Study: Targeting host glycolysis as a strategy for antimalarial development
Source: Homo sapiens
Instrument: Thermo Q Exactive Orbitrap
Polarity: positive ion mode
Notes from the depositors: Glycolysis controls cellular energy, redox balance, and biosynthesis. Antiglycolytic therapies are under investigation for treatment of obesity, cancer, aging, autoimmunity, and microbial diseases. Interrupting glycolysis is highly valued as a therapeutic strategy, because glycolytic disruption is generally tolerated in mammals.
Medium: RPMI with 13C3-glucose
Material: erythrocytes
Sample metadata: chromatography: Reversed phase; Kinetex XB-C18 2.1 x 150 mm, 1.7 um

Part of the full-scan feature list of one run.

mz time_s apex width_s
106.027 67 1.2e5 7
194.033 67 1.2e5 6
309.204 67 1.2e5 8
181.095 67 9.8e4 5
220.106 68 3.1e5 3
237.146 68 3.1e5 12
153.100 68 2.7e5 8
246.182 68 2.5e5 5
231.989 68 2.0e5 3
325.178 68 1.7e5 6
284.137 68 1.7e5 4
255.063 68 1.7e5 6
181.084 68 1.1e5 6
253.120 69 2.9e5 10
122.072 69 2.4e5 4
176.116 69 2.0e5 5
110.072 69 3.4e5 13
369.250 69 3.0e5 4
154.134 69 2.9e5 2
177.088 70 2.5e5 10
127.123 70 1.7e5 3
496.178 70 3.2e5 3
148.977 70 3.0e5 3
127.087 71 3.4e5 3
73.066 71 3.2e5 3
149.060 71 3.0e5 3
173.129 71 2.9e5 5
87.045 71 2.6e5 3
143.082 71 2.5e5 3
80.050 72 3.0e5 3
128.071 72 2.8e5 7
145.097 72 2.8e5 3
157.025 73 2.1e5 6
144.081 76 2.0e5 6
201.549 76 1.8e5 4
420.065 77 2.4e5 4
65.002 78 2.2e5 12
160.031 78 1.8e5 7
392.006 79 2.0e5 3
186.991 79 2.0e5 8
273.970 79 1.9e5 4
212.955 79 1.7e5 4
395.015 79 2.4e5 6
165.003 79 2.3e5 9
192.962 79 1.8e5 6
182.945 80 2.2e5 11
221.006 80 1.4e5 4
146.509 81 3.5e5 2
221.077 81 2.3e5 2
248.088 81 2.1e5 6
129.490 81 1.8e5 16
137.476 82 3.3e5 10
285.983 82 2.3e5 9
181.970 82 2.2e5 9
261.979 82 2.1e5 7
166.967 82 2.0e5 8
241.991 82 1.9e5 13
182.978 83 3.4e5 6
273.999 83 2.3e5 7
165.939 83 1.4e5 6
210.955 84 1.6e5 5
263.954 84 1.4e5 13
217.970 85 3.5e5 4
233.079 85 3.3e5 5
291.929 85 2.0e5 7
227.957 85 1.9e5 9
351.940 85 1.8e5 4
212.955 85 1.7e5 11
243.973 85 3.0e5 8
259.958 85 1.7e5 3
263.934 85 1.7e5 7
313.027 86 2.6e5 3
232.961 86 1.8e5 13
221.973 86 1.5e5 6
221.006 87 1.2e5 4
230.966 87 3.3e5 14
327.991 87 1.6e5 6
120.066 87 1.0e5 4
157.045 88 3.0e5 5
274.975 88 1.2e5 3
291.929 89 1.2e5 6
65.002 90 3.1e5 3
158.042 90 2.9e5 9
292.959 90 1.6e5 4
275.915 91 1.5e5 10
353.929 91 1.4e5 9
302.960 92 3.3e5 4
224.128 92 2.6e5 4
176.976 92 1.0e5 9
313.144 92 7.7e4 4
237.960 92 2.6e5 18
340.871 92 2.4e5 4
192.160 92 8.3e4 11
78.934 93 3.3e5 7
175.119 93 1.1e5 10
167.499 94 1.1e5 3
173.079 94 1.8e5 16
253.991 94 1.6e5 5
152.074 95 2.6e5 10
193.954 95 3.4e5 9
